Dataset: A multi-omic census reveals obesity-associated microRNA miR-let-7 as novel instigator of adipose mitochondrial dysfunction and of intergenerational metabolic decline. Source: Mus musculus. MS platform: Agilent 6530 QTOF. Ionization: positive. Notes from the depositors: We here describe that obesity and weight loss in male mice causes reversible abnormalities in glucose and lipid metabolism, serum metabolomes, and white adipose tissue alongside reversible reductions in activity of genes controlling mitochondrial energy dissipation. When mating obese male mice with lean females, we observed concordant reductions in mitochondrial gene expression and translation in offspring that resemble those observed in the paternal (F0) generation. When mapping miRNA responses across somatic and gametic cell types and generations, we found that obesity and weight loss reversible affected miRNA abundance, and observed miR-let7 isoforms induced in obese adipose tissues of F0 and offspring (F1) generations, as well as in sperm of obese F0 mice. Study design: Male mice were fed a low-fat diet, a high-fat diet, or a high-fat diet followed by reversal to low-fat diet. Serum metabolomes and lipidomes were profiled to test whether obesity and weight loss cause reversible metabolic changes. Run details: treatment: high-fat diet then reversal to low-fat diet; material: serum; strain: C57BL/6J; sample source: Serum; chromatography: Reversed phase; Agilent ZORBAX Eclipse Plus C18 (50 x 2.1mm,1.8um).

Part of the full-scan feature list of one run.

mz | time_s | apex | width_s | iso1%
483.143 | 228 | 7.7e3 | 2 | 19
363.142 | 228 | 7.4e4 | 2 | 13
385.124 | 228 | 3.0e4 | 2 | 15
253.067 | 228 | 1.6e4 | 2 | -
401.094 | 228 | 4.5e3 | 2 | -
407.106 | 229 | 6.7e3 | 2 | -
520.276 | 229 | 9.1e4 | 2 | 56
1039.540 | 229 | 6.7e3 | 2 | 53
531.265 | 229 | 5.3e3 | 2 | 56
377.121 | 230 | 5.1e3 | 2 | -
232.154 | 230 | 6.8e4 | 2 | 14
122.056 | 232 | 1.1e4 | 29 | -
232.155 | 233 | 2.9e5 | 2 | 12
100.076 | 235 | 8.9e4 | 11 | -
64.017 | 235 | 1.3e4 | 32 | -
89.507 | 235 | 7.6e3 | 31 | -
521.223 | 235 | 8.2e3 | 2 | 50
407.168 | 236 | 7.6e4 | 2 | 16
429.149 | 236 | 3.7e4 | 2 | 16
451.133 | 236 | 7.8e3 | 2 | -
146.118 | 236 | 5.1e3 | 2 | -
140.068 | 236 | 5.9e3 | 3 | -
101.079 | 236 | 5.7e3 | 11 | -
346.147 | 237 | 1.6e4 | 2 | 16
324.165 | 237 | 4.6e3 | 2 | -
275.110 | 237 | 1.1e4 | 2 | 11
618.309 | 237 | 4.5e3 | 2 | 31
367.150 | 237 | 2.2e4 | 3 | 20
187.087 | 237 | 1.7e4 | 2 | 16
298.098 | 238 | 4.8e3 | 2 | -
261.132 | 239 | 3.9e5 | 2 | 11
239.150 | 239 | 3.1e5 | 2 | 10
256.176 | 239 | 1.4e5 | 2 | 11
277.106 | 239 | 2.5e4 | 3 | 12
245.100 | 240 | 6.6e3 | 2 | -
253.129 | 240 | 6.4e4 | 2 | 11
270.155 | 240 | 5.6e4 | 2 | 10
275.111 | 241 | 2.2e5 | 2 | 11
297.093 | 241 | 9.4e3 | 2 | -
549.213 | 241 | 8.0e3 | 1 | -
527.591 | 241 | 5.8e3 | 2 | 87
291.084 | 241 | 2.7e4 | 2 | 11
790.882 | 241 | 5.4e3 | 2 | 78
205.098 | 241 | 1.9e6 | 2 | 13
188.072 | 241 | 6.6e5 | 2 | 12
409.188 | 241 | 4.8e4 | 2 | 24
146.060 | 241 | 3.2e4 | 2 | 10
159.092 | 241 | 2.5e4 | 2 | 13
132.082 | 241 | 1.9e4 | 2 | -
227.080 | 241 | 1.7e4 | 2 | 15
457.219 | 241 | 1.5e4 | 2 | 25
144.080 | 241 | 1.5e4 | 2 | 14
243.054 | 241 | 1.4e4 | 1 | -
130.065 | 241 | 1.2e4 | 2 | 17
979.946 | 241 | 8.2e3 | 2 | 94
495.160 | 241 | 7.5e3 | 2 | 21
653.634 | 241 | 6.8e3 | 2 | 95
667.197 | 241 | 5.6e3 | 1 | 43
117.060 | 241 | 5.1e3 | 2 | -
443.240 | 241 | 4.4e3 | 2 | -
473.176 | 242 | 7.8e4 | 2 | 18
451.194 | 242 | 4.6e4 | 2 | 18
143.072 | 242 | 1.2e4 | 2 | -
489.150 | 242 | 9.6e3 | 2 | 23
170.060 | 242 | 5.6e3 | 2 | -
142.064 | 242 | 5.2e3 | 2 | -
898.920 | 242 | 2.4e5 | 2 | 96
925.879 | 242 | 8.9e3 | 2 | 79
599.617 | 243 | 2.4e5 | 2 | 95
909.910 | 243 | 1.4e4 | 2 | 94
289.090 | 243 | 7.8e3 | 2 | -
617.589 | 243 | 5.6e3 | 3 | 87
463.695 | 243 | 4.4e3 | 2 | -
463.445 | 243 | 4.5e3 | 2 | 51
487.155 | 244 | 5.1e3 | 2 | 16
457.757 | 244 | 6.9e3 | 2 | 56
914.503 | 244 | 6.1e3 | 2 | 43
465.176 | 244 | 4.7e3 | 2 | 15
565.932 | 244 | 1.3e4 | 2 | 94
848.393 | 244 | 7.1e3 | 2 | 87
261.145 | 245 | 6.2e4 | 2 | 15
390.174 | 245 | 5.3e3 | 2 | 17
344.210 | 245 | 4.6e3 | 2 | 34
849.345 | 246 | 2.8e4 | 2 | 82
889.322 | 246 | 1.8e4 | 2 | 87
367.150 | 246 | 1.9e4 | 2 | 23
900.316 | 246 | 1.0e4 | 2 | 80
495.220 | 247 | 4.8e4 | 2 | 20
517.202 | 247 | 4.0e4 | 2 | 20
300.202 | 247 | 2.4e5 | 2 | 13
305.158 | 247 | 2.2e5 | 2 | 13
283.176 | 247 | 1.1e5 | 2 | 15
321.132 | 247 | 1.7e4 | 2 | 17
318.169 | 247 | 1.2e4 | 2 | 68
476.749 | 247 | 7.8e3 | 2 | 52
218.080 | 248 | 4.7e3 | 2 | -
319.137 | 249 | 1.8e5 | 2 | 13
314.182 | 249 | 1.2e5 | 2 | 13
297.155 | 249 | 4.0e4 | 2 | 15
335.110 | 249 | 1.6e4 | 2 | -
341.119 | 249 | 1.3e4 | 3 | 15
289.126 | 250 | 9.4e3 | 2 | 17
407.160 | 250 | 6.1e3 | 2 | -
231.120 | 251 | 5.4e3 | 2 | -
539.246 | 251 | 4.2e4 | 2 | 23
561.229 | 251 | 4.0e4 | 2 | 22
295.130 | 251 | 2.0e4 | 2 | 14
556.273 | 251 | 1.8e4 | 2 | 23
577.202 | 251 | 4.4e3 | 2 | 21
562.230 | 252 | 8.0e3 | 3 | 24
210.113 | 253 | 1.4e4 | 2 | -
232.095 | 253 | 1.2e4 | 1 | -
344.229 | 253 | 2.3e5 | 2 | 15
349.184 | 253 | 9.4e4 | 2 | 16
327.202 | 253 | 3.9e4 | 2 | 17
318.199 | 253 | 1.5e4 | 2 | 20
365.157 | 253 | 1.2e4 | 2 | 17
902.393 | 253 | 7.7e3 | 3 | 55
901.895 | 253 | 7.5e3 | 2 | 97
712.832 | 254 | 4.9e3 | 2 | 85
820.870 | 254 | 2.2e5 | 2 | 84
831.859 | 254 | 1.9e4 | 2 | 82
822.859 | 254 | 8.5e3 | 3 | -
547.582 | 255 | 1.5e4 | 2 | 78
476.272 | 255 | 1.4e4 | 2 | 27
771.294 | 255 | 5.1e4 | 3 | 76
605.254 | 255 | 2.4e4 | 2 | 26
583.273 | 255 | 1.6e4 | 2 | 27
838.231 | 255 | 8.4e3 | 3 | 77
782.284 | 255 | 7.5e3 | 3 | 82
811.270 | 255 | 5.4e3 | 2 | 77
600.298 | 255 | 1.5e4 | 2 | 25
830.245 | 255 | 4.7e3 | 3 | 85
363.163 | 256 | 9.3e4 | 2 | 15
341.181 | 256 | 1.4e4 | 2 | -
729.370 | 256 | 6.0e3 | 2 | 88
823.253 | 256 | 5.3e3 | 3 | 62
358.208 | 256 | 1.0e5 | 2 | 16
379.137 | 256 | 1.0e4 | 2 | -
160.097 | 256 | 6.9e3 | 3 | 12
246.171 | 257 | 1.6e4 | 2 | 14
770.345 | 257 | 9.7e3 | 2 | 76
328.197 | 257 | 6.8e3 | 2 | 18
333.152 | 257 | 6.5e3 | 1 | 16
317.121 | 257 | 7.0e3 | 2 | -
419.730 | 257 | 4.9e3 | 2 | 41
130.159 | 257 | 2.0e4 | 4 | 10
276.127 | 257 | 1.3e4 | 2 | 19
577.766 | 257 | 8.6e3 | 2 | 68
217.098 | 258 | 2.5e4 | 2 | 14
377.184 | 258 | 7.5e3 | 2 | -
388.255 | 259 | 1.2e5 | 2 | 18
393.209 | 259 | 3.9e4 | 2 | 19
649.281 | 259 | 1.5e4 | 2 | 28
627.298 | 259 | 1.5e4 | 2 | 27
644.325 | 259 | 1.4e4 | 2 | 26
371.227 | 259 | 1.2e4 | 2 | -
409.183 | 259 | 7.2e3 | 2 | -
325.145 | 259 | 4.4e3 | 2 | 42
270.192 | 260 | 1.0e4 | 2 | -
275.146 | 260 | 8.4e3 | 2 | -
253.165 | 260 | 5.2e3 | 2 | -
453.234 | 260 | 5.4e3 | 2 | 28
334.140 | 261 | 6.4e3 | 2 | -
402.234 | 261 | 7.7e4 | 2 | 19
407.189 | 261 | 4.3e4 | 2 | 17
429.171 | 261 | 9.9e3 | 2 | 20
423.164 | 261 | 7.4e3 | 2 | -
385.207 | 261 | 5.8e3 | 2 | -
260.090 | 261 | 2.8e4 | 2 | -
220.098 | 261 | 1.8e4 | 2 | 13
497.190 | 261 | 9.4e3 | 2 | 28
765.377 | 261 | 5.3e3 | 2 | 50
347.158 | 262 | 7.9e3 | 2 | 32
688.351 | 262 | 7.6e3 | 2 | 30
693.306 | 262 | 6.0e3 | 2 | 31
336.168 | 262 | 5.5e3 | 2 | -
671.324 | 262 | 4.5e3 | 2 | 29
344.681 | 262 | 4.4e3 | 2 | -
372.222 | 262 | 7.2e3 | 2 | -
432.280 | 263 | 6.2e4 | 2 | 18
437.236 | 263 | 1.9e4 | 2 | 22
308.033 | 263 | 1.6e4 | 2 | -
166.087 | 263 | 1.0e4 | 2 | 10
330.015 | 263 | 8.8e3 | 2 | -
415.254 | 263 | 5.1e3 | 2 | -
160.097 | 263 | 9.4e3 | 1 | -
361.147 | 264 | 6.6e3 | 2 | -
122.060 | 264 | 4.4e4 | 2 | 7
160.133 | 264 | 1.5e4 | 2 | 11
369.172 | 265 | 6.1e3 | 2 | 39
366.694 | 265 | 5.6e3 | 2 | 36
802.903 | 265 | 1.2e4 | 2 | 94
446.259 | 265 | 4.0e4 | 2 | 23
451.215 | 265 | 1.7e4 | 2 | 19
275.101 | 266 | 8.1e3 | 2 | -
149.023 | 266 | 6.7e3 | 2 | -
314.218 | 266 | 6.3e3 | 2 | 17
476.307 | 267 | 3.4e4 | 2 | 24
481.262 | 267 | 8.9e3 | 2 | 26
416.249 | 267 | 5.5e3 | 2 | -
216.131 | 267 | 4.5e3 | 3 | -
388.707 | 267 | 5.4e3 | 2 | 49
391.185 | 267 | 4.8e3 | 2 | -
215.126 | 268 | 4.6e4 | 4 | -
193.144 | 268 | 1.7e4 | 4 | 14
400.217 | 269 | 5.4e3 | 2 | 20
490.286 | 269 | 2.0e4 | 2 | 23
495.241 | 269 | 9.3e3 | 2 | 21
520.332 | 270 | 2.0e4 | 2 | 21
180.066 | 270 | 9.4e3 | 3 | -
525.288 | 270 | 6.5e3 | 2 | 24
279.170 | 270 | 4.5e3 | 2 | -
298.163 | 272 | 4.6e3 | 2 | -
534.312 | 273 | 8.6e3 | 2 | 24
564.359 | 273 | 1.1e4 | 2 | 32
977.493 | 274 | 8.2e3 | 3 | -
977.242 | 274 | 7.3e3 | 3 | 92
977.990 | 274 | 4.4e3 | 3 | -
905.228 | 274 | 7.7e3 | 3 | -
210.111 | 275 | 1.3e4 | 2 | 11
754.523 | 275 | 9.2e3 | 3 | 69
905.428 | 275 | 7.9e3 | 2 | -
754.357 | 275 | 7.2e3 | 2 | 127
905.627 | 275 | 5.8e3 | 3 | -
905.030 | 275 | 5.8e3 | 3 | 36
271.117 | 275 | 6.0e3 | 2 | -
608.384 | 276 | 6.9e3 | 2 | 32
263.069 | 277 | 9.1e4 | 2 | 11
285.050 | 277 | 1.9e4 | 2 | 13
525.129 | 277 | 1.3e4 | 2 | 18
226.106 | 277 | 4.4e3 | 2 | -
941.458 | 279 | 4.6e3 | 2 | 101
427.198 | 280 | 5.0e3 | 2 | 29
260.186 | 280 | 4.2e4 | 2 | 14
137.132 | 280 | 4.4e3 | 3 | 12
194.082 | 281 | 2.7e4 | 2 | 13
76.040 | 281 | 4.6e3 | 2 | -
174.113 | 282 | 9.0e3 | 2 | -
226.145 | 283 | 6.9e3 | 2 | -
474.287 | 283 | 6.7e3 | 2 | 42
312.143 | 284 | 1.4e4 | 2 | 20
290.161 | 284 | 4.7e3 | 2 | -
351.059 | 287 | 5.2e3 | 5 | 16
307.096 | 288 | 4.8e5 | 2 | 13
613.182 | 288 | 1.7e5 | 2 | 25
329.077 | 288 | 1.6e5 | 2 | 12
635.163 | 288 | 1.0e5 | 2 | 27
657.145 | 288 | 4.1e4 | 2 | 29
345.048 | 288 | 1.5e4 | 3 | 14
651.131 | 288 | 1.3e4 | 2 | 32
667.100 | 288 | 1.1e4 | 2 | 33
973.187 | 288 | 9.1e3 | 2 | 40
361.014 | 288 | 8.7e3 | 3 | 16
673.118 | 288 | 6.8e3 | 2 | -
181.012 | 288 | 6.3e3 | 3 | -
77.040 | 288 | 5.0e3 | 2 | -
995.168 | 288 | 4.7e3 | 2 | 42
985.215 | 288 | 4.6e3 | 2 | 50
304.191 | 288 | 2.2e4 | 2 | 21
296.149 | 288 | 4.7e3 | 2 | -
811.402 | 289 | 1.4e4 | 2 | 48
833.384 | 289 | 5.2e3 | 2 | 47
933.460 | 290 | 1.5e5 | 2 | 101
622.643 | 290 | 4.7e4 | 2 | 99
944.449 | 290 | 4.1e4 | 2 | 104
220.136 | 290 | 4.9e3 | 2 | -
952.435 | 290 | 4.5e3 | 2 | 111
955.440 | 290 | 6.1e3 | 2 | 115
174.112 | 291 | 4.6e3 | 2 | -
285.131 | 292 | 7.5e3 | 2 | 18
376.137 | 293 | 7.6e3 | 2 | 24
417.130 | 293 | 6.9e3 | 2 | -
981.326 | 294 | 5.7e3 | 2 | -
980.759 | 294 | 4.7e3 | 2 | 36
174.113 | 294 | 8.8e3 | 2 | 13
981.047 | 294 | 8.3e3 | 1 | -
304.192 | 294 | 4.5e3 | 2 | -
373.102 | 294 | 8.4e4 | 2 | 14
389.076 | 294 | 7.0e3 | 2 | 17
351.120 | 295 | 1.2e5 | 3 | -
701.231 | 295 | 1.5e4 | 2 | 30
439.112 | 300 | 6.5e3 | 4 | -
811.265 | 301 | 5.5e3 | 2 | 37
849.223 | 301 | 5.3e3 | 2 | 39
395.148 | 301 | 4.3e5 | 2 | 17
417.130 | 301 | 2.9e5 | 3 | 17
833.250 | 301 | 2.6e4 | 2 | 36
789.285 | 301 | 2.4e4 | 2 | 35
433.103 | 301 | 2.1e4 | 3 | 17
845.388 | 302 | 6.0e3 | 2 | 48
483.137 | 305 | 7.6e3 | 3 | -
439.175 | 305 | 4.5e5 | 2 | 21
439.171 | 305 | 4.9e5 | 3 | 19
461.155 | 305 | 2.7e5 | 3 | 19
477.128 | 305 | 2.4e4 | 3 | 22
921.300 | 305 | 1.7e4 | 2 | 47
308.151 | 306 | 7.1e3 | 3 | 17
483.200 | 309 | 3.0e5 | 3 | 21
505.182 | 309 | 2.0e5 | 3 | 21
521.154 | 310 | 1.8e4 | 3 | 21
1009.351 | 310 | 4.6e3 | 2 | 44
527.227 | 312 | 3.8e5 | 2 | 24
549.208 | 312 | 1.9e5 | 2 | 23
544.252 | 312 | 3.7e4 | 2 | 26
565.181 | 312 | 2.1e4 | 3 | 26
571.253 | 315 | 2.1e5 | 2 | 26
593.235 | 315 | 1.3e5 | 3 | 26
588.280 | 315 | 8.9e4 | 2 | 28
615.219 | 315 | 3.0e4 | 2 | 27
609.208 | 315 | 1.6e4 | 3 | 27
632.305 | 317 | 8.4e4 | 2 | 29
615.278 | 317 | 8.2e4 | 2 | 29
637.261 | 317 | 7.9e4 | 2 | 29
659.242 | 317 | 2.0e4 | 1 | 27
207.159 | 317 | 2.0e4 | 2 | 12
653.234 | 317 | 9.8e3 | 2 | 32
224.186 | 317 | 7.5e3 | 2 | 14
229.141 | 317 | 8.5e3 | 2 | 10
676.331 | 319 | 5.2e4 | 2 | 32
681.287 | 319 | 4.7e4 | 2 | 29
659.303 | 319 | 3.2e4 | 2 | 33
703.272 | 319 | 5.5e3 | 1 | -
697.260 | 319 | 5.4e3 | 2 | 30
720.357 | 320 | 2.6e4 | 2 | 32
725.313 | 320 | 2.0e4 | 2 | 36
703.329 | 320 | 1.4e4 | 2 | 43
769.338 | 322 | 6.3e3 | 2 | 40
764.383 | 322 | 9.4e3 | 2 | 35
183.101 | 322 | 5.1e3 | 2 | -
165.091 | 326 | 6.5e3 | 2 | 13
244.155 | 326 | 1.1e5 | 2 | 14
227.128 | 326 | 1.0e5 | 2 | 13
249.110 | 326 | 8.4e4 | 2 | 13
265.083 | 326 | 1.0e4 | 2 | -
191.070 | 329 | 3.7e4 | 2 | -
209.082 | 329 | 2.1e4 | 2 | 13
498.288 | 329 | 4.5e3 | 3 | -
288.181 | 330 | 2.2e5 | 2 | 16
271.155 | 330 | 2.1e5 | 2 | 14
293.137 | 330 | 1.8e5 | 2 | 15
309.110 | 330 | 1.6e4 | 2 | 18
258.134 | 331 | 4.9e3 | 2 | -
202.143 | 331 | 4.5e3 | 2 | -
332.208 | 332 | 4.3e5 | 2 | 18
337.163 | 332 | 2.4e5 | 2 | 16
315.180 | 332 | 1.1e5 | 2 | 17
353.136 | 332 | 2.2e4 | 2 | 17
376.234 | 333 | 4.2e5 | 2 | 20
381.189 | 333 | 1.6e5 | 2 | 19
359.206 | 333 | 5.0e4 | 2 | 20
397.162 | 333 | 2.0e4 | 2 | 20
302.160 | 333 | 6.2e3 | 1 | -
221.081 | 334 | 7.4e3 | 2 | -
307.115 | 334 | 7.1e3 | 2 | 17
420.260 | 335 | 3.5e5 | 2 | 22
425.215 | 335 | 8.1e4 | 2 | 22
403.233 | 335 | 2.4e4 | 2 | 22
441.189 | 335 | 1.8e4 | 2 | 21
351.142 | 335 | 6.4e3 | 3 | 19
346.186 | 335 | 5.1e3 | 2 | 20
464.287 | 336 | 2.0e5 | 2 | 24
469.241 | 336 | 3.7e4 | 2 | 25
485.216 | 336 | 1.2e4 | 2 | 27
447.259 | 336 | 9.2e3 | 2 | 25
508.313 | 336 | 9.7e4 | 2 | 26
529.242 | 336 | 5.5e3 | 2 | 26
513.267 | 337 | 1.5e4 | 2 | 32
390.213 | 337 | 5.8e3 | 2 | 20
552.338 | 337 | 3.5e4 | 2 | 29
557.292 | 337 | 6.3e3 | 2 | 30
596.366 | 338 | 1.2e4 | 2 | 31
266.174 | 338 | 9.1e3 | 2 | 15
226.181 | 338 | 5.5e3 | 2 | -
406.203 | 342 | 4.7e3 | 2 | 33
274.273 | 342 | 2.3e4 | 2 | 17
175.075 | 344 | 8.3e3 | 2 | 11
365.277 | 353 | 1.1e4 | 2 | 24
343.295 | 353 | 9.6e3 | 2 | 27
228.269 | 354 | 6.0e4 | 2 | 16
256.300 | 355 | 2.8e4 | 2 | 20
616.177 | 355 | 6.8e3 | 3 | 45
559.170 | 359 | 4.8e3 | 3 | 28
302.305 | 361 | 4.7e3 | 2 | -
360.202 | 362 | 4.7e3 | 2 | 25
603.195 | 362 | 9.0e3 | 3 | 32
316.177 | 362 | 5.4e3 | 2 | 25
647.222 | 364 | 7.2e3 | 4 | 32
227.126 | 367 | 3.8e4 | 2 | 12
205.143 | 367 | 1.6e4 | 2 | 11
87.044 | 367 | 8.2e3 | 2 | -
222.170 | 367 | 5.6e3 | 2 | 18
373.274 | 368 | 4.4e3 | 2 | -
340.358 | 371 | 5.3e3 | 3 | 25
304.301 | 372 | 5.4e3 | 2 | 29
256.301 | 372 | 7.5e4 | 2 | 18
158.154 | 374 | 2.4e4 | 2 | 10
244.134 | 375 | 1.1e4 | 1 | 15
340.358 | 376 | 6.4e3 | 2 | 28
121.051 | 379 | 3.2e4 | 161 | -
